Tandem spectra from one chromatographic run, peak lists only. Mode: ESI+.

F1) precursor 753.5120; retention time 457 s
378.2479 | 62; 377.2629 | 100; 376.2591 | 58

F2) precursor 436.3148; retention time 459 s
419.3071 | 19; 418.2002 | 58; 412.9688 | 4; 404.3059 | 4; 400.4366 | 5; 393.1957 | 3; 391.3466 | 7; 390.2205 | 8; 378.3159 | 45; 377.3476 | 100; 376.3246 | 58; 374.2782 | 5; 373.1284 | 8; 364.6666 | 4; 352.2542 | 4; 351.0633 | 7; 338.3503 | 4; 337.3073 | 4; 335.3670 | 4; 325.2238 | 4; 306.2718 | 3; 265.2087 | 4

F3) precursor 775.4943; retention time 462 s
400.2453 | 61; 399.2426 | 100; 398.2398 | 61

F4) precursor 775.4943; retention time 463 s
400.2358 | 62; 399.2429 | 100; 398.2497 | 57

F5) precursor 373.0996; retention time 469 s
355.2670 | 58; 350.4279 | 57; 335.2393 | 72; 334.2296 | 77; 314.9830 | 44; 301.9941 | 47; 246.9597 | 100; 230.9998 | 48; 160.0560 | 50

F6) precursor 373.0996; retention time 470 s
356.3560 | 25; 355.2490 | 100; 354.2567 | 9; 341.2292 | 6; 337.3657 | 13; 336.7621 | 6; 334.3331 | 12; 329.1424 | 8; 328.2169 | 8; 327.3355 | 8; 316.2078 | 6; 313.2780 | 7; 299.2731 | 7; 291.0982 | 7; 289.2447 | 6; 288.1671 | 16; 283.2756 | 7; 261.2475 | 6; 239.2738 | 8; 227.1193 | 6; 207.1608 | 11; 123.0763 | 8

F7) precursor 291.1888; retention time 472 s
275.2171 | 10; 274.1602 | 57; 273.1758 | 100; 263.1590 | 6; 255.1272 | 11; 249.2393 | 5; 245.1111 | 9; 235.1041 | 6; 233.1070 | 9; 231.0659 | 17; 218.1131 | 9; 217.1766 | 5; 209.0873 | 66; 195.1934 | 5; 193.1778 | 5; 189.1310 | 5; 179.0554 | 4; 169.1293 | 7; 163.0816 | 5; 151.1318 | 4; 149.0711 | 8; 123.0757 | 5

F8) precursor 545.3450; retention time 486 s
528.3590 | 35; 527.3958 | 53; 489.1278 | 9; 487.1101 | 16; 485.4482 | 53; 471.4169 | 15; 463.1441 | 19; 461.2833 | 9; 455.2341 | 7; 442.8953 | 10; 429.3909 | 23; 427.2584 | 9; 425.4565 | 8; 413.3722 | 22; 405.0618 | 6; 383.3151 | 6; 376.3371 | 100; 371.3153 | 9; 363.2259 | 11; 351.1462 | 7; 171.1374 | 7; 170.1094 | 72

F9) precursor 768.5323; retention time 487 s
752.5317 | 6; 751.7102 | 100; 750.9489 | 50; 749.5599 | 3; 733.3752 | 4; 713.5333 | 6; 696.5446 | 5; 681.5667 | 5; 670.7941 | 15; 657.7136 | 3; 635.2828 | 5; 629.4568 | 2; 531.3701 | 2; 465.4908 | 15; 434.3454 | 3; 407.3688 | 7; 393.4423 | 78; 376.4030 | 64

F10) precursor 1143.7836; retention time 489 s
1126.4299 | 100; 1099.3881 | 21; 1097.5341 | 38; 1078.0352 | 12; 1068.2448 | 9; 1062.3091 | 16; 1058.7140 | 28; 1046.5696 | 11; 1027.4740 | 15; 974.0392 | 32; 897.7382 | 15; 862.3934 | 11; 860.3717 | 12; 855.8052 | 11; 840.2088 | 11; 831.4571 | 23; 771.5388 | 39; 509.1614 | 5

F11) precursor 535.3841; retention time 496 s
376.2575 | 14; 160.1326 | 43; 142.1220 | 100

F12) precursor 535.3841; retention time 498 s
519.1569 | 2; 517.4003 | 100; 516.3793 | 4; 376.2546 | 85; 160.0288 | 15; 142.0009 | 7

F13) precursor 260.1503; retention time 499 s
245.1933 | 76; 243.1642 | 25; 242.2315 | 73; 241.2575 | 100; 232.2256 | 12; 231.2507 | 15; 225.1916 | 14; 218.0432 | 48; 217.0809 | 45; 215.1261 | 11; 204.0153 | 13; 203.0566 | 45; 199.1745 | 19; 189.0660 | 12; 185.1682 | 15; 177.1236 | 18; 176.0855 | 16; 175.2067 | 39; 171.1529 | 15; 161.0663 | 24; 159.1214 | 23; 147.0932 | 26

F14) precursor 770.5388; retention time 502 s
753.5149 | 100; 752.4916 | 49; 739.7800 | 34; 712.5931 | 23; 711.3089 | 27; 703.0083 | 26; 693.8775 | 25; 689.1442 | 22; 686.2545 | 31; 685.2638 | 33; 663.0801 | 18; 662.1890 | 42; 550.3444 | 19; 537.4553 | 17; 532.2599 | 20; 531.2835 | 58; 515.6693 | 18; 504.3477 | 21; 440.6852 | 17; 399.3510 | 17; 395.8502 | 19; 292.2034 | 20

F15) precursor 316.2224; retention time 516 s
299.1583 | 24; 298.2288 | 100; 289.1191 | 5; 281.3081 | 5; 280.2296 | 21; 274.2068 | 2; 258.1892 | 3; 257.2137 | 3; 253.2691 | 3; 246.1289 | 5; 206.1360 | 6; 187.1388 | 3

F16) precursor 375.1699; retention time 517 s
358.2383 | 73; 319.1167 | 42; 302.1747 | 49; 293.1694 | 100; 292.2295 | 7; 275.1719 | 3; 209.0733 | 11

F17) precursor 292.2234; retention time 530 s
292.2195 | 13; 275.1708 | 100; 274.2111 | 34; 273.1697 | 3; 257.1785 | 19; 239.1339 | 5; 236.2137 | 2; 220.1747 | 3; 215.1343 | 2; 194.1561 | 2; 180.1977 | 4; 173.1203 | 2; 170.0319 | 5; 166.0143 | 4; 163.0300 | 3; 159.1053 | 3; 155.9646 | 6; 149.0501 | 4

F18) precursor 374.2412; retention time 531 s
357.2411 | 8; 356.2617 | 14; 355.3080 | 5; 336.3459 | 2; 319.1476 | 100; 316.3212 | 7; 314.3175 | 3; 300.0591 | 2; 290.1757 | 9; 263.0743 | 4

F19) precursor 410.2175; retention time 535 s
395.3981 | 19; 393.2906 | 31; 392.3510 | 100; 391.3362 | 19; 376.3412 | 30; 374.4008 | 20; 351.3987 | 9; 350.2874 | 31; 349.3048 | 10; 336.2732 | 41; 328.2644 | 10; 327.1991 | 29; 321.3784 | 10; 320.2255 | 14; 310.3737 | 9; 309.3115 | 10; 280.2758 | 22; 255.1665 | 17; 254.1956 | 45; 171.1751 | 9; 156.0519 | 43; 138.0530 | 16

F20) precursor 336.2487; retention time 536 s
336.2509 | 100; 319.2276 | 17; 318.1786 | 85; 301.2679 | 2; 300.2107 | 6; 290.1230 | 2; 276.1888 | 3; 252.1328 | 10; 248.1719 | 4; 236.1046 | 3; 224.1446 | 3; 222.1801 | 2; 208.1021 | 2; 196.1096 | 2; 194.0774 | 5; 165.9911 | 2

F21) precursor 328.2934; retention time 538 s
324.1481 | 9; 318.9452 | 8; 311.2361 | 22; 310.2696 | 10; 310.1506 | 58; 275.1941 | 8; 240.1633 | 27; 226.8843 | 29; 218.1349 | 9; 206.0884 | 100; 205.0850 | 65; 180.1080 | 73; 180.0953 | 9; 179.1031 | 93; 170.1181 | 11; 167.1046 | 9; 150.0626 | 26; 149.0590 | 29; 123.1146 | 9; 106.0363 | 27; 105.0331 | 59; 98.9839 | 30

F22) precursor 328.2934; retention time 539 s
312.0708 | 6; 311.1585 | 62; 310.2190 | 100; 294.2854 | 4; 293.2203 | 14; 292.1698 | 10; 287.2135 | 4; 283.2684 | 5; 282.2462 | 8; 268.1801 | 9; 256.2273 | 10; 252.9976 | 13; 251.9617 | 7; 251.0660 | 8; 240.2027 | 20; 228.2005 | 5; 206.0519 | 25; 205.0541 | 24; 179.1052 | 7; 175.0533 | 4; 150.0441 | 6; 149.0461 | 9

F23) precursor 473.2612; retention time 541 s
456.3485 | 65; 455.2454 | 82; 445.3770 | 10; 438.4235 | 17; 437.4469 | 9; 429.0951 | 24; 427.3608 | 9; 417.2750 | 43; 415.4638 | 25; 413.3096 | 19; 411.0246 | 15; 409.3136 | 8; 399.3445 | 13; 391.2987 | 8; 388.1350 | 13; 387.4173 | 8; 376.3612 | 8; 374.3698 | 100; 372.3405 | 8; 333.3296 | 16; 283.3384 | 8; 278.1847 | 8

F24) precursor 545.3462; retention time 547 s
528.3627 | 10; 527.4056 | 36; 526.7288 | 15; 509.5994 | 8; 501.3026 | 8; 488.4148 | 8; 487.4055 | 33; 485.3748 | 100; 471.4828 | 17; 470.7982 | 5; 469.3408 | 15; 460.0527 | 12; 451.4041 | 9; 433.4445 | 5; 432.4046 | 5; 427.3027 | 7; 413.4149 | 26; 363.1683 | 5; 355.3047 | 7; 313.2371 | 7; 257.2093 | 4; 255.0890 | 5

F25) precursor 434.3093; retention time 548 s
434.3135 | 36; 416.2873 | 25; 415.1153 | 5; 377.0898 | 7; 376.2574 | 100; 373.8289 | 4; 350.2417 | 20; 288.1582 | 5; 268.7776 | 4; 244.9969 | 11; 210.1095 | 11; 169.1426 | 5; 164.9196 | 14; 133.1396 | 5

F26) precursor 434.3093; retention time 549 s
425.3313 | 6; 417.2280 | 35; 416.3172 | 100; 415.3536 | 6; 399.3090 | 5; 398.2866 | 5; 390.3702 | 6; 388.2343 | 8; 378.2312 | 25; 377.2939 | 9; 376.2748 | 70; 375.4649 | 6; 374.2603 | 15; 352.1145 | 4; 350.2433 | 9; 332.2541 | 5; 323.0087 | 9; 322.0952 | 5; 320.9922 | 6; 247.1432 | 4; 210.2057 | 6; 164.8755 | 5

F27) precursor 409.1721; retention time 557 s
394.2617 | 100; 393.2514 | 17; 392.3181 | 48; 391.3305 | 50; 390.3455 | 10; 377.3433 | 4; 374.3138 | 6; 373.2874 | 6; 353.2130 | 4; 351.1567 | 7; 349.2570 | 11; 336.1294 | 8; 335.1825 | 5; 327.1228 | 9; 309.1549 | 4; 308.2524 | 5; 307.2275 | 5; 293.2537 | 4; 277.1797 | 4; 255.1847 | 4; 205.1556 | 5; 139.9813 | 8

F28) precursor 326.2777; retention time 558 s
309.1905 | 55; 308.3264 | 100; 294.2583 | 9; 291.2815 | 11; 290.2939 | 8; 280.2335 | 12; 269.2074 | 4; 266.1021 | 4; 254.1918 | 9; 251.0295 | 19; 249.0768 | 12; 243.2270 | 4; 239.1404 | 6; 228.1815 | 4; 207.1290 | 4; 205.9773 | 5; 205.0665 | 25; 179.0830 | 3; 170.0914 | 4; 167.0463 | 4; 149.1597 | 8; 105.0584 | 5

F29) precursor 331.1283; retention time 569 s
314.3024 | 4; 313.2355 | 47; 312.3026 | 5; 295.2847 | 5; 290.1765 | 6; 285.1580 | 4; 275.0369 | 100; 273.1396 | 4; 271.3033 | 7; 257.1718 | 4; 255.0775 | 6; 252.9806 | 7; 247.2028 | 5; 233.2120 | 4; 231.0413 | 29; 227.1240 | 9; 209.1315 | 8; 203.1538 | 4; 181.0670 | 7; 174.9717 | 64; 149.0910 | 6; 83.0031 | 7

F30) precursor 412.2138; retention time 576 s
403.4082 | 11; 395.3483 | 56; 394.2925 | 100; 379.0678 | 7; 376.3814 | 16; 368.1377 | 13; 356.2781 | 8; 355.2271 | 9; 354.3098 | 19; 352.2017 | 21; 351.1626 | 50; 339.2227 | 9; 338.1655 | 22; 337.3539 | 7; 330.3648 | 13; 329.1430 | 15; 328.1847 | 21; 323.1870 | 12; 313.1290 | 10; 312.3090 | 8; 292.2520 | 27; 289.2885 | 7

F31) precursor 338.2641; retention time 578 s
336.4024 | 5; 321.3456 | 50; 320.2777 | 100; 310.3321 | 5; 303.3080 | 7; 297.1305 | 5; 296.3206 | 9; 293.1946 | 5; 292.1298 | 19; 279.2273 | 10; 278.2390 | 7; 277.2465 | 6; 269.2562 | 22; 254.1225 | 6; 238.2567 | 15; 237.1298 | 8; 228.2100 | 8; 224.1971 | 7; 216.1725 | 6; 211.1516 | 10; 197.0487 | 6; 194.2193 | 5

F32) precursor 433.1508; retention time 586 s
415.3762 | 3; 388.1866 | 3; 387.1759 | 2; 377.1165 | 100; 376.2372 | 4; 335.1828 | 13; 321.0289 | 37; 279.0732 | 33; 271.2094 | 3; 244.9753 | 16; 226.9377 | 2; 223.0287 | 12; 215.0863 | 12; 159.0188 | 3

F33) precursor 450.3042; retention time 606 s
433.3093 | 9; 432.3485 | 11; 431.3895 | 2; 394.2137 | 13; 393.1403 | 5; 392.2898 | 100; 391.4185 | 2; 390.2549 | 3

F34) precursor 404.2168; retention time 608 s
387.2884 | 31; 386.3043 | 100; 376.2802 | 11; 369.3615 | 7; 368.3727 | 6; 349.1344 | 9; 348.1985 | 6; 347.2126 | 6; 346.4009 | 6; 345.1116 | 7; 344.1994 | 6; 341.3069 | 7; 332.1933 | 10; 326.1738 | 10; 320.2863 | 5; 318.3091 | 13; 302.2129 | 5; 292.3013 | 5; 276.2533 | 4; 264.1604 | 4; 233.1568 | 18; 183.1719 | 7

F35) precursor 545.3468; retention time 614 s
528.2648 | 44; 527.3292 | 98; 515.2681 | 19; 510.3921 | 17; 509.4412 | 17; 501.3801 | 13; 488.7699 | 19; 487.3724 | 69; 486.5015 | 18; 485.4342 | 68; 482.3320 | 21; 471.4612 | 20; 469.3174 | 100; 461.1834 | 16; 460.1209 | 27; 459.0718 | 15; 448.1591 | 12; 445.3713 | 11; 425.3290 | 17; 357.2549 | 13; 314.2394 | 17; 181.0003 | 21

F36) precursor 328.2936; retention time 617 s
311.2361 | 3; 310.2586 | 3; 310.1509 | 92; 292.2229 | 5; 282.1161 | 4; 274.2083 | 2; 256.1991 | 6; 250.0936 | 100; 249.0900 | 36; 232.0840 | 3; 226.8852 | 5; 206.0887 | 75; 205.0854 | 53; 178.0573 | 3; 177.0543 | 4; 172.0470 | 14; 171.0436 | 16; 150.0628 | 2; 149.0596 | 3; 106.0362 | 16; 105.0330 | 35; 91.0534 | 4

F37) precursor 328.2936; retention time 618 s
311.2277 | 18; 310.1854 | 100; 293.2760 | 3; 292.3179 | 9; 267.9601 | 2; 256.1705 | 11; 255.2318 | 3; 253.0220 | 4; 251.0839 | 4; 250.0810 | 13; 249.1025 | 8; 206.0652 | 37; 205.0739 | 24; 105.9563 | 2; 104.9220 | 9

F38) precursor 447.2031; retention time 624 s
447.2039 | 100; 430.3290 | 4; 413.3038 | 4; 412.3211 | 1; 391.1419 | 15; 353.1860 | 25; 335.0791 | 1; 332.2580 | 1; 318.2409 | 1; 315.2298 | 1; 297.1242 | 2; 241.0620 | 1; 165.0306 | 2

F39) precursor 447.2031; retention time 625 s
431.2539 | 5; 430.4075 | 49; 429.3692 | 10; 413.4001 | 3; 412.3647 | 2; 392.2796 | 5; 391.1846 | 100; 354.2788 | 3; 353.2120 | 70; 349.3213 | 4; 335.2205 | 5; 307.2539 | 3; 297.1268 | 5; 289.1686 | 8; 241.0985 | 2; 141.0540 | 7; 85.0401 | 3

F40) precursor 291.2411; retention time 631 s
274.2376 | 30; 273.2162 | 100; 263.2968 | 10; 255.3097 | 10; 249.2264 | 7; 247.3023 | 6; 245.2496 | 17; 235.2286 | 22; 234.1464 | 7; 233.2025 | 13; 231.2220 | 7; 221.1547 | 14; 217.0945 | 6; 207.0899 | 17; 190.2114 | 13; 177.1812 | 6; 175.0569 | 7; 169.1055 | 13; 163.0876 | 8; 151.1186 | 16; 149.0513 | 12; 123.0564 | 9

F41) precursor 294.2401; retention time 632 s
294.2398 | 100; 277.2151 | 70; 276.2314 | 5; 259.2048 | 14; 249.2206 | 4; 241.1944 | 6; 231.2103 | 3; 196.1690 | 10; 193.1581 | 5; 179.1425 | 17; 175.1475 | 2; 163.1110 | 3; 161.1320 | 7; 151.1113 | 5; 149.1319 | 3; 145.1009 | 2; 135.1164 | 5; 133.1007 | 3; 121.1007 | 5; 107.0850 | 2; 99.0799 | 4; 95.0849 | 3

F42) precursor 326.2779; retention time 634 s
309.1932 | 91; 308.2294 | 58; 299.2003 | 2; 298.2266 | 3; 294.2100 | 11; 290.2821 | 6; 281.1595 | 3; 280.2814 | 6; 270.0693 | 2; 269.1712 | 2; 268.1346 | 3; 267.1790 | 6; 266.1177 | 9; 252.2628 | 3; 251.0089 | 17; 223.1049 | 7; 221.0754 | 2; 206.0579 | 3; 205.0194 | 100; 104.9762 | 43

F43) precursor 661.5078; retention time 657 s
643.5089 | 67; 587.5264 | 5; 549.5118 | 8; 523.0292 | 4; 522.3681 | 100; 474.3777 | 18

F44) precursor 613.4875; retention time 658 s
599.5453 | 21; 598.5227 | 90; 597.4678 | 36; 596.4194 | 33; 595.3845 | 75; 577.6278 | 13; 555.5826 | 21; 554.4143 | 23; 553.3698 | 40; 540.5922 | 33; 531.3817 | 16; 502.5220 | 15; 474.5020 | 21; 460.3876 | 45; 459.4455 | 31; 458.3834 | 25; 377.2893 | 25; 358.0945 | 19; 356.0574 | 15; 318.2766 | 100; 221.0465 | 14; 199.1265 | 20

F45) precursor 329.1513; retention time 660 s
313.2688 | 4; 312.2604 | 4; 294.2599 | 3; 292.1887 | 2; 270.2344 | 15; 210.0634 | 100; 209.0577 | 53

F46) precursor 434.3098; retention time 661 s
425.4078 | 11; 417.3289 | 29; 416.3358 | 33; 415.6710 | 8; 402.2180 | 3; 399.2922 | 5; 398.3740 | 5; 392.4467 | 3; 389.2204 | 6; 388.3854 | 4; 378.1876 | 5; 377.2632 | 5; 376.3377 | 16; 374.2021 | 12; 371.3227 | 6; 352.2538 | 5; 350.2881 | 100; 332.2652 | 7; 322.9325 | 12; 321.0432 | 10; 294.1602 | 4; 245.0541 | 3

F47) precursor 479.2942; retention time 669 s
418.3015 | 12; 367.2675 | 100; 325.2708 | 24; 308.1957 | 21; 277.1905 | 11; 211.1919 | 12; 211.1396 | 12; 176.9756 | 15; 165.0660 | 13

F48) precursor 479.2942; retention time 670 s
462.3889 | 38; 461.4135 | 100; 460.4431 | 12; 449.4532 | 6; 447.3686 | 7; 444.3046 | 6; 443.3224 | 8; 433.3938 | 12; 423.2793 | 7; 421.3891 | 23; 420.2863 | 7; 419.3291 | 24; 393.3198 | 8; 392.3152 | 36; 377.3100 | 8; 367.2668 | 56; 361.4142 | 8; 339.2960 | 6; 325.2946 | 11; 318.2710 | 13; 213.0727 | 7; 183.0716 | 5

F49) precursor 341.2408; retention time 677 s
324.2277 | 100; 323.2887 | 28; 306.2010 | 5; 295.3417 | 4; 294.2694 | 6; 293.2716 | 47; 288.1814 | 4; 278.2213 | 20; 277.2760 | 3; 276.2357 | 4; 275.2395 | 4; 269.2119 | 18; 260.2411 | 3; 219.0974 | 48; 182.1400 | 13; 166.0445 | 4; 152.1895 | 3; 148.9372 | 10; 128.0446 | 9; 125.0573 | 3; 114.0017 | 17; 100.0656 | 4

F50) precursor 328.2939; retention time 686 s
311.2310 | 5; 310.2579 | 19; 292.2233 | 12; 253.0240 | 3; 209.0367 | 100; 208.1481 | 2

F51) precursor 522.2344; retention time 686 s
505.5895 | 88; 364.2381 | 80; 228.8442 | 94; 216.9838 | 88; 184.8873 | 100; 178.7807 | 86; 91.0830 | 80

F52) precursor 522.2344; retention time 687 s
513.6611 | 6; 505.2645 | 42; 504.4132 | 65; 503.4162 | 23; 486.5192 | 5; 478.3233 | 6; 466.1320 | 20; 464.3178 | 11; 462.1667 | 16; 449.9236 | 5; 449.1152 | 100; 444.2081 | 3; 440.2287 | 4; 438.3461 | 3; 429.3426 | 4; 424.3944 | 3; 423.4926 | 4; 395.3360 | 5; 382.2910 | 3; 381.2915 | 4; 379.2055 | 3; 353.0536 | 4

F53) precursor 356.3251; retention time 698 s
338.2965 | 66; 318.2395 | 88; 301.2282 | 48; 270.1310 | 56; 254.2969 | 44; 239.8311 | 47; 161.0983 | 46; 150.0622 | 48; 149.0593 | 100; 103.0749 | 91

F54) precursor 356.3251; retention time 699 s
339.2683 | 35; 338.2832 | 100; 324.3154 | 6; 321.3241 | 16; 320.2717 | 12; 313.2813 | 8; 311.3463 | 6; 310.2697 | 5; 300.2694 | 6; 296.2284 | 17; 282.2747 | 6; 270.0801 | 15; 269.1158 | 7; 268.0845 | 6; 256.1519 | 11; 255.2637 | 5; 234.2749 | 13; 226.1628 | 6; 205.1915 | 5; 190.0438 | 9; 189.1690 | 11; 149.0919 | 13

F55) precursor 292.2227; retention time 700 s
275.2038 | 100; 274.2171 | 75; 264.2705 | 5; 261.2839 | 11; 257.1828 | 25; 250.1610 | 18; 249.2352 | 9; 246.2821 | 6; 243.2781 | 7; 239.2516 | 4; 236.2128 | 6; 233.1950 | 6; 232.0783 | 4; 210.1205 | 4; 177.1615 | 4; 170.1128 | 14; 169.0421 | 7; 165.1362 | 4; 130.9595 | 17; 113.0475 | 12; 111.0866 | 4; 83.0594 | 5

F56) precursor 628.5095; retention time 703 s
611.4804 | 2; 517.4341 | 11; 516.4432 | 100; 515.5185 | 6; 490.4837 | 3; 489.4393 | 28; 474.4237 | 4; 377.3528 | 3; 140.0408 | 5

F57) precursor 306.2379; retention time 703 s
306.2387 | 100; 288.2298 | 1; 223.1069 | 1; 222.1228 | 3

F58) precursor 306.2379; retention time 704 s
289.1616 | 64; 288.1734 | 100; 278.2791 | 7; 274.2102 | 6; 271.2368 | 19; 262.2429 | 5; 260.1317 | 5; 252.2303 | 87; 251.1231 | 4; 250.2343 | 9; 249.1682 | 4; 243.1076 | 5; 223.1505 | 20; 222.1884 | 19; 208.2119 | 5; 192.2096 | 4; 184.1158 | 8; 183.1446 | 4; 151.1199 | 4; 137.1184 | 5; 124.0863 | 4; 123.1217 | 4

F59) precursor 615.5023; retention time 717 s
599.3096 | 11; 598.4375 | 27; 597.4522 | 40; 579.6004 | 8; 571.1884 | 9; 559.3984 | 7; 557.3289 | 19; 556.2672 | 16; 555.1545 | 22; 539.7311 | 10; 529.8580 | 5; 527.4144 | 7; 521.3132 | 7; 503.4444 | 9; 502.5190 | 24; 501.5726 | 11; 477.8328 | 7; 476.5593 | 7; 411.4109 | 6; 320.2078 | 100; 319.2982 | 8; 318.2468 | 26

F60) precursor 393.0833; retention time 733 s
376.3133 | 12; 375.2944 | 23; 374.3025 | 49; 337.0650 | 100; 309.2343 | 5; 308.2274 | 17; 307.2373 | 3; 290.2196 | 3

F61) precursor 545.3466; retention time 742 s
528.5929 | 20; 527.5139 | 100; 526.4919 | 11; 510.5451 | 19; 501.7144 | 9; 489.3199 | 10; 488.4079 | 9; 487.3573 | 33; 485.1915 | 22; 481.6620 | 11; 471.3562 | 9; 469.4425 | 11; 468.3217 | 11; 460.2999 | 17; 451.4052 | 9; 447.4086 | 15; 433.7626 | 13; 431.5058 | 10; 427.3471 | 10; 402.2446 | 12; 390.2693 | 11; 249.8424 | 12

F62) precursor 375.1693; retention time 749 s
375.1707 | 98; 319.1082 | 100; 263.0459 | 26

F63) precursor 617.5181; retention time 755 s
601.5012 | 3; 600.4945 | 23; 599.4096 | 17; 583.4489 | 3; 582.5730 | 4; 574.3995 | 4; 560.3569 | 4; 559.3941 | 26; 558.4756 | 5; 545.4041 | 4; 541.5382 | 4; 535.2572 | 3; 533.1996 | 5; 532.3057 | 13; 515.3427 | 3; 506.3228 | 3; 477.5823 | 4; 402.2904 | 3; 320.3279 | 100; 319.2863 | 7; 299.1214 | 3; 296.3416 | 3

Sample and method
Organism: Homo sapiens
Instrument: LTQ Orbitrap Velos
Preparation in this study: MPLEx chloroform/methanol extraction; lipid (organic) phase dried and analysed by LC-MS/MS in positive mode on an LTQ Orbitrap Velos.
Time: 18 hours
Method: lipidomics, positive mode
Material: Calu-3 2B4 cells
Treatment: icMERS-CoV infection
Study: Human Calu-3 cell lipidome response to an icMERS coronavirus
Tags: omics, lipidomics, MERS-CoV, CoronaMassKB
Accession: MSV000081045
